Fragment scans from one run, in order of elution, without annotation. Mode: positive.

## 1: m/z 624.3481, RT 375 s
255.2098  8, 393.9698  2, 475.9930  2, 477.9894  4, 540.0054  12, 558.0145  4, 622.0291  100

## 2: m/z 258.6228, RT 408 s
136.9303  65, 154.9406  20, 172.9507  11, 190.9615  13, 228.9776  22, 240.2670  100, 241.2720  12

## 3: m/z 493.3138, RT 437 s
133.1008  5, 371.1615  13, 385.1486  5, 419.1777  11, 420.1898  5, 437.1897  7, 438.1928  5, 493.3131  100

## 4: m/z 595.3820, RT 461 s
385.1687  4, 595.3831  100

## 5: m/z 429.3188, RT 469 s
311.2908  21, 371.1891  6, 386.1847  5, 429.3180  100

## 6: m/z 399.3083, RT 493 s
217.1012  3, 311.2945  21, 312.2952  6, 343.2191  12, 399.3066  100

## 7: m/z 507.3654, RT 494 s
331.2093  16, 339.2489  60, 340.2533  31, 375.1754  15, 453.2108  20, 505.3297  24, 507.3659  100

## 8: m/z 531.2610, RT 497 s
111.0808  1, 123.0397  1, 319.1148  2, 331.2617  1, 361.2350  3, 375.1755  2, 431.2445  1, 513.3661  1, 529.3495  1, 531.2615  100

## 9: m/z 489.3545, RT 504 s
107.0853  6, 109.1007  8, 135.1157  6, 175.1486  5, 263.0451  46, 264.0494  6, 319.1090  51, 320.1160  17, 343.2196  9, 371.2489  8, 375.1702  64, 376.1771  22, 377.1745  5, 431.2385  8, 451.3040  8, 487.3400  11, 489.3549  100

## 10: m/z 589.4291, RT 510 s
138.9026  3, 587.5505  37, 589.4288  100

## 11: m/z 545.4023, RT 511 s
485.2460  3, 507.3033  3, 543.3958  4, 545.4028  100

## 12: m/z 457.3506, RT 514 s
80.9482  4, 81.0683  4, 123.1183  3, 177.0495  2, 343.2214  14, 344.2211  3, 419.3521  3, 457.3489  100

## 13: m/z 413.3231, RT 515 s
131.0844  3, 326.3128  3, 343.2231  6, 344.2257  3, 345.2367  12, 413.3232  100

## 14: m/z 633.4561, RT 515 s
319.2260  4, 343.2185  11, 345.2330  8, 355.2193  9, 519.2585  6, 631.4446  5, 633.4553  100

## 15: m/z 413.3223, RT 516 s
343.2178  9, 345.2347  9, 346.2413  5, 411.2881  4, 413.3230  100

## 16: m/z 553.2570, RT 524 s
298.3485  3, 311.2974  2, 419.1866  4, 471.3704  4, 550.6295  100, 551.6328  46, 553.2555  75

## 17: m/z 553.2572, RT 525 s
298.3483  4, 361.2371  3, 550.6274  100, 551.6306  47, 553.2563  50

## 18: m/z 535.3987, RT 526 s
95.0860  8, 119.0850  7, 137.1310  5, 339.1849  5, 339.2501  100, 340.2513  24, 343.2179  10, 499.3448  6, 533.3604  7

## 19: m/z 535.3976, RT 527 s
284.1891  5, 339.2514  100, 340.2536  32, 499.3428  6, 501.3878  5, 533.3747  9, 535.3896  24

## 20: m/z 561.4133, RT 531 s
181.0859  7, 282.2791  22, 299.3068  5, 310.3112  20, 327.3328  11, 337.2390  11, 361.2307  5, 559.3278  7, 559.3928  19, 561.4122  100

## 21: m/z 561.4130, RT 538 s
123.0403  1, 181.0819  1, 281.2974  1, 282.2797  3, 299.3019  1, 301.2108  16, 302.2144  19, 303.2163  3, 309.3243  1, 310.3113  3, 311.3117  1, 327.3371  1, 337.2319  2, 339.2505  1, 543.3992  2, 544.4018  1, 558.3847  1, 559.2903  1, 559.4117  8, 559.5214  1, 561.4130  100

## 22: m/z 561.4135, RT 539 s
123.0415  1, 137.0610  1, 140.0668  2, 255.1231  1, 281.1691  1, 282.2773  8, 283.1875  2, 283.2881  1, 299.3053  2, 301.2091  4, 302.2143  5, 309.3277  3, 310.3128  3, 335.2179  1, 337.2348  1, 339.2518  3, 340.2472  1, 543.4027  3, 544.4050  1, 559.1257  2, 559.2821  2, 559.3323  1, 559.4158  22, 559.5078  3, 561.4119  100

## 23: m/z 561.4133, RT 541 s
281.1707  9, 281.2935  8, 282.2779  25, 283.1871  8, 299.3011  7, 301.2056  6, 309.3274  12, 310.3092  34, 311.3117  5, 327.3347  6, 339.2493  13, 340.2448  5, 399.3198  4, 545.4156  4, 559.1307  100, 559.4086  30, 561.4109  95

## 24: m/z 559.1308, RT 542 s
80.9474  3, 184.8894  3, 225.0514  3, 259.1237  3, 281.1700  5, 339.2472  5, 361.2317  4, 557.3826  5, 559.1307  100

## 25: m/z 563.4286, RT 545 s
247.1663  10, 248.1723  2, 265.2532  2, 281.2939  4, 282.2787  17, 283.2811  3, 299.3047  5, 310.3087  18, 311.3116  3, 327.3361  4, 339.2505  100, 340.2530  19, 341.2600  4, 560.4008  2, 561.4091  5, 563.4272  31

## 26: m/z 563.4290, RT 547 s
247.1662  13, 281.2950  5, 282.2787  28, 299.3048  5, 309.3272  5, 310.3094  23, 311.3156  3, 327.3359  6, 339.2505  100, 340.2542  19, 561.1244  2, 561.4088  4, 563.4277  30

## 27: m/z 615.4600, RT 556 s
613.4538  7, 615.4598  100

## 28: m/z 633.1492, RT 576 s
123.0383  2, 179.1086  1, 184.8886  2, 223.0620  2, 225.0571  3, 281.0495  1, 285.0030  1, 287.0061  3, 300.0526  2, 301.0581  4, 311.2947  3, 343.0116  4, 355.0700  3, 356.0711  1, 357.0673  6, 358.0719  2, 360.0296  2, 373.0943  2, 631.4697  1, 633.1491  100

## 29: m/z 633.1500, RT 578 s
184.8896  4, 225.0668  5, 346.7890  4, 355.0590  5, 631.3680  5, 631.4865  7, 633.1501  100

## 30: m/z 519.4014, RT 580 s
83.0846  27, 123.0429  31, 184.8924  32, 239.1638  100, 240.1616  34, 401.9573  28, 517.3769  81, 519.4048  36

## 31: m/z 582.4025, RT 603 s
80.9495  8, 299.1406  10, 579.3362  6, 579.5831  6, 579.6592  26, 580.3624  8, 580.5720  7, 580.6674  7, 582.4035  100

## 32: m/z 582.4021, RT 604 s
123.1152  5, 184.8880  10, 284.8118  7, 299.1346  5, 443.3022  9, 579.6643  17, 580.6730  7, 582.4035  100

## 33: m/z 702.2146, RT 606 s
149.0420  7, 150.0445  8, 167.0564  9, 223.0623  29, 224.0647  12, 225.0415  16, 266.9994  8, 281.0486  25, 282.0487  7, 285.0103  35, 286.0111  14, 297.0843  7, 299.0615  28, 301.0669  7, 341.0164  18, 343.0070  8, 355.0689  100, 356.0694  34, 357.0684  19, 359.0285  29, 360.0294  13, 361.0233  7, 371.1047  23, 372.1001  19, 373.0994  9, 429.0906  22, 430.0881  14, 445.1211  11

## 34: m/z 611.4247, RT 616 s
80.9474  5, 123.0396  4, 132.9870  4, 184.8916  7, 283.2628  12, 311.1416  4, 311.2948  4, 611.4250  100

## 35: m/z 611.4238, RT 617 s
80.9470  5, 95.0820  5, 123.0407  5, 184.8917  7, 237.1107  5, 244.8420  4, 267.1227  4, 283.2650  9, 609.3145  5, 609.3580  6, 611.4244  100

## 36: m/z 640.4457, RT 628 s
80.9474  6, 123.0422  5, 137.0587  5, 181.0775  5, 221.0851  5, 283.2629  16, 284.8115  11, 311.2946  16, 637.3887  5, 640.4437  100

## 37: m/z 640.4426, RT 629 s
80.9469  6, 123.0413  5, 138.9064  5, 283.2648  11, 284.2651  5, 284.8119  10, 295.1481  4, 311.2972  8, 357.1454  4, 638.6107  14, 640.4451  100

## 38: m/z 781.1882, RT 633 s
80.9473  3, 169.0487  2, 223.0644  4, 225.0440  2, 242.8537  2, 281.0526  2, 282.0525  2, 284.8153  3, 285.0068  2, 299.0616  5, 301.0608  4, 309.1670  2, 337.1629  2, 343.7697  2, 355.0729  6, 356.0718  5, 357.0661  3, 359.0611  2, 361.0242  4, 371.1004  3, 372.1212  2, 431.0822  2, 446.1216  2, 779.5075  2, 781.1870  100

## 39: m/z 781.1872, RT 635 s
167.0545  2, 223.0650  4, 224.0623  2, 225.0552  2, 253.0989  1, 281.0482  4, 282.0522  2, 283.0472  4, 285.0089  3, 297.0884  2, 299.0566  6, 300.0590  3, 301.0574  2, 343.0217  1, 355.0710  9, 356.0677  8, 357.0671  9, 358.0662  3, 359.0317  3, 360.0274  3, 361.0257  4, 371.0973  2, 373.0971  3, 374.1006  1, 429.0908  2, 432.0838  2, 779.5601  2, 781.1888  100

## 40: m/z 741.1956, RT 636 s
147.0657  17, 149.0448  38, 167.0571  15, 207.0375  9, 221.0841  25, 223.0658  8, 225.0462  17, 239.0932  30, 281.0479  56, 282.0526  18, 285.0060  8, 299.0604  100, 300.0618  30, 301.0592  19, 326.9621  19, 341.0145  26, 344.9762  19, 355.0694  30, 359.0287  59, 360.0247  17, 361.0272  14, 415.0381  26, 416.0398  13, 417.0362  16, 429.0853  15, 430.0889  10, 503.1066  8, 681.4290  7

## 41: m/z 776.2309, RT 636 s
91.0563  6, 149.0458  15, 167.0568  7, 223.0620  26, 225.0382  11, 281.0497  20, 285.0065  27, 286.0127  8, 295.1138  7, 297.0789  8, 299.0592  35, 301.0625  11, 326.9695  6, 341.0218  12, 343.0086  7, 355.0688  100, 356.0680  43, 357.0661  20, 359.0286  28, 360.0280  12, 361.0258  8, 371.1002  25, 372.1001  18, 373.1018  12, 416.0422  7, 429.0905  26, 430.0922  14, 445.1126  9

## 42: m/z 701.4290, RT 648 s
64.9771  5, 179.0603  4, 190.9001  5, 196.8674  4, 206.8917  5, 355.0755  4, 699.5649  4, 701.4294  100

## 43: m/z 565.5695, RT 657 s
123.0427  6, 137.0529  6, 181.0843  9, 193.0811  6, 209.0791  7, 235.1283  6, 249.1091  6, 267.2729  6, 282.2781  100, 283.2819  21, 299.3039  16, 309.3280  20, 310.3148  49, 311.3128  12, 327.3334  16, 562.4034  6, 563.3676  10

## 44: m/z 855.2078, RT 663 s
167.0572  3, 223.0592  8, 281.0475  3, 282.0512  3, 283.0532  3, 285.0070  4, 287.0029  4, 299.0594  8, 300.0683  4, 302.0560  4, 341.0145  3, 355.0678  22, 356.0690  20, 357.0695  13, 358.0636  9, 359.0276  5, 359.0649  5, 360.0262  7, 361.0283  3, 371.1001  8, 372.1006  6, 373.0996  7, 429.0839  4, 430.0917  3, 432.0863  5, 445.1128  4, 447.1296  3, 855.2089  100

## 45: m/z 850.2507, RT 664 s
73.0470  5, 147.0631  5, 167.0563  5, 223.0625  19, 224.0599  4, 225.0368  6, 266.9978  6, 281.0516  11, 285.0074  16, 297.0802  9, 299.0631  32, 301.0583  4, 341.0172  13, 342.0163  5, 343.0168  5, 355.0697  100, 356.0681  27, 357.0673  18, 358.0664  6, 359.0281  36, 360.0288  8, 361.0265  10, 371.1003  32, 372.1004  6, 429.0898  24, 430.0882  9, 431.0888  9, 445.1217  14

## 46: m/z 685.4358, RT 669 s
123.0404  8, 190.8997  8, 237.1067  10, 311.1412  5, 386.3417  12, 457.1967  9, 513.2580  29, 569.3184  13, 647.3623  18, 648.3647  10, 683.3245  7, 683.6269  10, 685.4351  100

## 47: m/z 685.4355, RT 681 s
121.0602  4, 137.0576  5, 138.0647  4, 181.0839  4, 195.1019  6, 197.0804  3, 209.0805  6, 217.1056  4, 251.0898  5, 271.1126  4, 325.1599  6, 569.3860  4, 683.4270  7, 683.5938  4, 685.4375  100

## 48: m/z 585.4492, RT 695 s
80.9464  4, 123.0395  6, 132.9841  3, 162.9947  3, 163.0704  3, 177.0876  4, 181.0817  5, 193.0772  3, 195.0951  4, 197.0783  3, 209.0746  4, 223.0945  4, 253.1386  3, 311.1526  3, 323.1487  3, 529.3754  4, 583.4767  4, 585.4489  100

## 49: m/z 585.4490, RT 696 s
80.9465  6, 123.0402  6, 123.0793  3, 132.9856  3, 158.9622  4, 169.0445  3, 181.0793  3, 193.0841  3, 197.0762  3, 209.0754  4, 225.1134  3, 235.1292  3, 237.1075  5, 253.0985  4, 279.1219  3, 279.1557  3, 295.1521  5, 335.1843  3, 337.1554  3, 529.3892  4, 582.3698  3, 583.3639  3, 585.4471  100

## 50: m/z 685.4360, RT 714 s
685.4355  100

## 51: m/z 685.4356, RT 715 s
685.4357  100

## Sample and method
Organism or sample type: Homo sapiens
Acquired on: maXis
Study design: Untargeted metabolomics of human fecal and plasma samples, a subset of two larger datasets, matched between the two sample types.
Preparation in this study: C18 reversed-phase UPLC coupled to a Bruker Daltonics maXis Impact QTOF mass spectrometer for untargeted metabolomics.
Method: C18 RP-UPLC, Bruker maXis Impact
Dataset: ONR Fecal match - ONR Plasma match
Accession: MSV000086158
